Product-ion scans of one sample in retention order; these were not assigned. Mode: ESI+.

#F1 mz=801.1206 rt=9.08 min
115.1122|0.34
117.0899|0.35
173.1526|1.00
231.1954|0.71
233.1748|0.28
289.2349|0.30
298.7389|0.27
327.7588|0.35
356.7816|0.26
385.8012|0.28

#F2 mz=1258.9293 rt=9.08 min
173.1554|0.21
292.2226|0.21
423.1898|0.23
597.3203|0.21
645.4286|0.21
646.9216|0.52
646.9832|0.30
1253.9432|0.45
1254.9514|1.00
1255.9509|0.62

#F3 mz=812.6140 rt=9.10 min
115.1109|0.09
117.0907|0.06
173.1527|0.11
175.1340|0.03
231.1947|0.07
809.6155|0.89
810.1191|1.00
810.6187|0.49

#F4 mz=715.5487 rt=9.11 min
157.1232|0.37
264.2698|0.30
291.2134|0.27
371.2468|0.29
640.4446|0.73
640.9497|0.53
641.4495|0.36
706.0185|0.40
713.0089|0.27
715.5383|1.00

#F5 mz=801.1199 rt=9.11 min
115.1116|0.36
117.0900|0.30
173.1532|1.00
175.1327|0.20
231.1944|0.54
233.1749|0.35
269.7187|0.25
298.7379|0.20
347.2774|0.15
356.7814|0.11

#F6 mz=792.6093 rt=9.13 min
115.1107|0.19
117.0899|0.31
173.1532|1.00
174.1551|0.24
231.1947|0.45
233.1748|0.14
289.2354|0.30
291.2167|0.30
347.2784|0.19
405.3267|0.12

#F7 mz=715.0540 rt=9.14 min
157.1218|0.59
637.9630|0.66
640.4445|0.61
640.9435|1.00
641.4445|0.30
706.0209|0.28
706.5156|0.32
711.9122|0.34
712.0029|0.38
712.4978|0.38

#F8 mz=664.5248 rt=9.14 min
173.1535|0.72
175.1277|0.55
626.9783|0.57
627.4741|0.50
627.9800|0.64
655.9916|1.00
656.5024|0.99
658.9837|0.55
662.1704|0.77
662.5032|0.55

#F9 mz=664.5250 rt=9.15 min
117.0904|0.67
173.1532|1.00
231.1974|0.30
233.1737|0.59
626.9802|0.37
655.9941|0.78
656.4957|0.84
657.0023|0.39
658.9742|0.32
662.5009|0.27

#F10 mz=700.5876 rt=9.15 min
252.2672|0.12
264.2679|1.00
265.2710|0.22
282.2767|0.07
502.4893|0.06
520.5096|0.56
521.5105|0.12
682.5620|0.61
683.5607|0.25
684.5660|0.10

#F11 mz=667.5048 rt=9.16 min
115.1118|0.07
173.1528|0.15
233.1731|0.05
269.7187|0.05
655.9945|0.12
656.4978|0.10
656.9968|0.06
664.5090|1.00
665.0114|0.74
665.5133|0.47

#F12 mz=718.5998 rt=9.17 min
157.1216|0.08
254.2841|0.10
266.2824|0.21
284.2933|0.14
538.5205|0.16
539.5201|0.06
556.5301|1.00
557.5323|0.39
558.5351|0.11
717.0137|0.12

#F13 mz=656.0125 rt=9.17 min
115.1118|0.45
117.0915|0.27
173.1537|1.00
231.1938|0.42
269.7201|0.45
289.2366|0.26
298.7387|0.43
327.7600|0.30
652.4833|0.36
652.9874|0.22

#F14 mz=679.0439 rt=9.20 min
117.0910|0.25
173.1527|0.40
298.7381|0.18
670.5163|0.25
674.9695|0.26
675.4754|0.55
675.9755|0.55
676.4745|0.28
676.9723|0.20
677.4518|1.00

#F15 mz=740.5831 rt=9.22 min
115.0769|0.50
173.1514|0.55
175.1323|0.54
486.3410|0.46
669.4651|0.89
669.9732|0.61
670.4626|1.00
724.5776|0.50
738.5479|0.45
739.0503|0.59

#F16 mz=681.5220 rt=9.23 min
115.1119|0.07
173.1549|0.05
655.9973|0.05
677.9540|0.10
678.4542|0.16
678.5261|1.00
678.9540|0.06
679.0283|0.97
679.4623|0.05
679.5286|0.49

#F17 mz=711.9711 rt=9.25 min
159.1370|0.08
173.1542|0.08
301.1052|0.08
640.4510|0.12
669.4653|1.00
669.9688|0.57
670.4680|0.22
686.4285|0.08
687.4322|0.08
711.9614|0.26

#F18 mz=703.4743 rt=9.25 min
656.0110|0.22
669.4649|0.94
669.9673|1.00
670.4678|0.27
670.9743|0.18
683.9522|0.25
684.4546|0.18
700.0272|0.23
700.5332|0.22
701.0247|0.20

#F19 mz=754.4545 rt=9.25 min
669.4649|1.00
669.9681|0.93
670.4691|0.36
670.9655|0.14
671.4731|0.07
677.4655|0.07
686.4338|0.08
751.5676|0.09
752.0715|0.10
752.5554|0.11

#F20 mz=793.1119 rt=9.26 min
115.1109|0.30
117.0903|0.20
173.1531|1.00
174.1552|0.16
175.1326|0.27
231.1950|0.66
232.1968|0.14
233.1732|0.27
289.2361|0.35
291.2160|0.14

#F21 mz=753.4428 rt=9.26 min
450.8121|0.06
566.2092|0.07
669.4662|1.00
669.9659|0.79
670.4670|0.33
670.9799|0.16
671.4708|0.06
671.9999|0.06
751.0516|0.06
751.5764|0.21

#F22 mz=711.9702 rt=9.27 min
291.2165|0.15
669.4667|1.00
669.9636|0.72
670.4679|0.26
670.9817|0.15
677.4442|0.21
685.4597|0.24
687.4568|0.19
709.5311|0.16
710.0278|0.24

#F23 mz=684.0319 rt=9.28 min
655.9985|0.13
656.5030|0.13
658.4761|0.05
680.0311|0.07
680.5311|0.09
681.0040|1.00
681.5044|0.94
681.8552|0.07
682.0057|0.39
682.5050|0.17

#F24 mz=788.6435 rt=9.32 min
115.1109|0.32
117.0909|0.48
173.1532|1.00
175.1328|0.49
231.1943|0.30
233.1726|0.69
282.2806|0.23
291.2173|0.36
407.3003|0.19
626.5723|0.42

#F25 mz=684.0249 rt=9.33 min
115.1122|0.05
173.1523|0.05
655.9934|0.09
658.4664|0.05
680.0203|0.08
680.5304|0.05
681.0042|1.00
681.5048|0.86
682.0033|0.49
682.5055|0.22

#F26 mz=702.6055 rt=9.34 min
256.2627|0.26
266.2840|0.14
284.2931|0.28
522.5280|0.19
523.5204|0.09
540.5339|1.00
541.5370|0.37
542.5380|0.10
669.4681|0.14
669.9626|0.17

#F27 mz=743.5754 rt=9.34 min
157.1227|0.47
215.1612|0.35
564.5321|0.81
565.5386|0.31
582.5391|0.46
669.4636|0.92
669.9670|1.00
670.4750|0.41
735.0392|0.26
741.0279|0.29

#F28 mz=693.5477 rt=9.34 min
115.1138|0.33
117.0905|0.74
173.1531|1.00
231.1983|0.26
269.7168|0.37
655.9933|0.50
656.5004|0.40
669.4649|0.47
685.0152|0.45
690.5229|0.35

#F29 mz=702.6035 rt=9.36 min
256.2620|0.16
266.2834|0.15
284.2941|0.16
522.5237|0.12
523.5273|0.07
540.5346|1.00
541.5369|0.38
542.5372|0.10
669.4675|0.13
669.9655|0.07

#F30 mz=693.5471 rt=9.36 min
115.1119|0.64
117.0900|0.35
173.1531|1.00
175.1316|0.31
231.1979|0.47
298.7386|0.30
685.0199|0.86
685.5199|0.46
686.0186|0.27
687.5011|0.27

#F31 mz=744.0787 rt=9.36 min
157.1223|0.55
564.5344|0.57
565.5363|0.36
582.5441|0.55
583.5435|0.31
584.5598|0.39
669.4633|1.00
669.9694|0.68
670.4724|0.43
741.5298|0.31

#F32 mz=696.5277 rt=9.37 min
115.1117|0.09
117.0904|0.05
173.1526|0.16
233.1736|0.04
685.0198|0.07
685.5217|0.08
686.0192|0.04
693.5320|1.00
694.0335|0.96
694.5331|0.36

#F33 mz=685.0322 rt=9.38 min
173.1526|0.77
231.1960|0.53
233.1750|0.74
681.0019|0.47
681.5085|0.80
682.0081|0.63
682.1844|0.68
682.8379|0.96
683.1724|1.00
683.5012|0.64

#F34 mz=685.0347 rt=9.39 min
115.1115|0.49
173.1529|1.00
231.1959|0.59
269.7192|0.49
298.7393|0.31
681.5079|0.57
682.1837|0.35
682.8398|0.57
683.1705|0.75
683.5040|0.79

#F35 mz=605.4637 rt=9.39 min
173.1525|0.84
243.1753|0.51
597.9489|0.78
598.1178|0.58
598.4534|0.62
598.7893|0.68
599.7728|0.95
600.1025|0.74
600.4458|1.00
603.8000|0.55

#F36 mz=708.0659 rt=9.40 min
117.0893|0.17
173.1522|0.23
669.4616|0.25
669.9682|0.33
703.9955|0.28
704.4979|0.71
704.9996|0.34
705.5038|0.27
705.9965|0.17
706.4753|1.00

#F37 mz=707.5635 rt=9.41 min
115.1114|0.12
173.1535|0.13
231.1979|0.12
307.2645|0.15
669.9645|0.10
703.9961|0.66
704.4971|1.00
704.5975|0.12
704.9943|0.45
705.4982|0.22

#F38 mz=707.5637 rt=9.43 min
115.1115|0.18
117.0906|0.09
173.1541|0.24
695.9874|0.07
699.5364|0.08
703.9962|0.69
704.4985|1.00
704.9971|0.63
705.4997|0.24
706.0039|0.15

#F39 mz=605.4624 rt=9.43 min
117.0896|0.46
173.1519|0.40
233.1758|0.44
598.1224|0.54
598.4527|1.00
598.7955|0.33
599.7817|0.61
600.1046|0.54
600.4390|0.36
603.7948|0.63

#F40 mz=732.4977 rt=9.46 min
115.1118|0.10
202.0270|0.09
570.5445|0.08
685.5380|0.08
698.4866|1.00
698.9880|0.77
699.4946|0.42
699.9926|0.14
713.4817|0.16
730.0492|0.17

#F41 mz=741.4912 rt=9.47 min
219.0289|0.11
698.4871|1.00
698.9908|0.52
699.4921|0.36
706.4701|0.15
706.9686|0.14
715.4517|0.13
715.9579|0.18
716.4471|0.09
738.5496|0.11

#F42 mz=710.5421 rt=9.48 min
115.1111|0.05
173.1532|0.07
699.0358|0.03
706.4728|0.08
706.9747|0.15
707.4750|0.12
707.5456|1.00
707.9786|0.05
708.0504|0.97
708.5497|0.48

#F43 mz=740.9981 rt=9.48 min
115.1117|0.15
659.9299|0.21
680.9567|0.30
681.4692|0.14
698.4874|1.00
698.9897|0.80
699.4905|0.49
700.4935|0.12
715.4559|0.36
715.9662|0.15

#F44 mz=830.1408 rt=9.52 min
117.0913|0.29
173.1541|0.73
175.1323|0.41
231.1958|1.00
233.1744|0.32
269.7166|0.31
289.2351|0.29
698.4832|0.25
699.4927|0.25
801.0704|0.26

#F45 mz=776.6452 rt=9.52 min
596.5623|0.17
696.0090|0.54
696.5130|0.26
697.0101|0.26
698.4841|1.00
698.9880|0.59
699.4878|0.40
773.0803|0.29
773.5816|0.21
775.0582|0.34

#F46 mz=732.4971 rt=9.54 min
698.4866|1.00
698.9854|0.77
699.4861|0.24
699.9896|0.20
700.4913|0.07
711.4742|0.07
712.9753|0.08
713.9713|0.12
729.5460|0.08
730.5656|0.11

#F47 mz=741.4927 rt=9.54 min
173.1488|0.14
264.2677|0.31
698.4887|1.00
698.9919|0.55
699.4873|0.35
699.9894|0.19
706.4703|0.16
715.4631|0.32
716.4479|0.20
726.5851|0.20

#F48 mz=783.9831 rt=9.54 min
173.1499|0.09
698.4857|1.00
698.9868|0.91
699.4894|0.54
699.9886|0.23
700.4901|0.11
706.4643|0.12
781.0886|0.19
781.5884|0.07
782.4478|0.12

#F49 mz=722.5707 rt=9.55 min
115.1118|0.71
117.0915|0.48
173.1523|1.00
231.1924|0.60
233.1749|0.90
685.5143|0.64
686.0391|0.64
714.5466|0.92
719.5249|0.76
720.0413|0.50

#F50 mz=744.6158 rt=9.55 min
252.2704|0.26
264.2681|1.00
564.5377|0.36
565.5408|0.26
698.4838|0.38
698.9860|0.79
699.4899|0.27
699.9944|0.31
726.5895|0.77
727.5879|0.35

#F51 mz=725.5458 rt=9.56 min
115.1117|0.07
117.0923|0.06
173.1535|0.09
175.1358|0.07
698.4811|0.16
698.9912|0.17
699.4849|0.18
722.5518|1.00
723.0530|0.92
723.5549|0.40

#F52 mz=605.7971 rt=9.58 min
173.1531|0.88
233.1738|0.75
597.9509|1.00
598.1198|0.72
598.4547|0.56
598.7874|0.66
599.7710|0.98
600.4415|0.73
601.4240|0.56
603.7991|1.00

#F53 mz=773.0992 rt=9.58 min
157.1227|0.64
158.1236|0.39
693.5289|0.51
694.0250|0.40
696.0080|0.96
696.5090|0.79
698.4843|1.00
698.9825|0.83
699.4833|0.47
770.5547|0.43

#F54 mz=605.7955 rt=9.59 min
117.0909|0.42
173.1533|0.53
255.2296|0.47
598.1204|0.49
598.4569|0.64
598.7875|0.39
600.1055|0.41
600.7687|0.38
603.7948|1.00
604.1271|0.39

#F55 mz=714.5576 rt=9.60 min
115.1111|0.47
117.0919|0.38
173.1535|1.00
231.1954|0.55
298.7419|0.49
347.2804|0.34
685.5203|0.53
710.5267|0.40
711.0300|0.70
711.5267|0.59

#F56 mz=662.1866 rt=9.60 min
115.1085|0.49
117.0911|1.00
173.1528|0.71
175.1323|0.34
231.1947|0.33
233.1721|0.49
655.9963|0.74
656.1621|0.68
656.4982|0.84
658.4860|0.33

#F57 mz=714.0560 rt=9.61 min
115.1104|0.46
117.0902|0.36
173.1536|1.00
175.1331|0.30
231.1950|0.87
269.7176|0.38
327.7603|0.45
710.0208|0.35
710.5267|0.35
711.0301|0.44

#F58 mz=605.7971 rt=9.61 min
115.1109|0.65
117.0922|0.45
173.1521|0.58
255.2306|0.56
598.4564|0.65
599.7733|1.00
600.1078|0.63
600.4399|0.50
603.7946|0.45
604.1273|0.69

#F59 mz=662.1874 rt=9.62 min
115.1116|0.61
117.0903|0.56
173.1537|0.87
175.1319|0.51
656.1655|0.71
656.4982|1.00
656.8291|0.53
656.9995|0.47
657.1701|0.43
657.8101|0.59

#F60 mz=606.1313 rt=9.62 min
173.1528|0.81
233.1739|0.47
598.1219|0.53
598.4539|0.69
598.7903|0.67
599.7731|1.00
600.1106|0.49
601.7646|0.38
604.1332|0.86
604.4606|0.57

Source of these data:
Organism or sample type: Homo sapiens
Acquired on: maXis
Material: skin swab
Study: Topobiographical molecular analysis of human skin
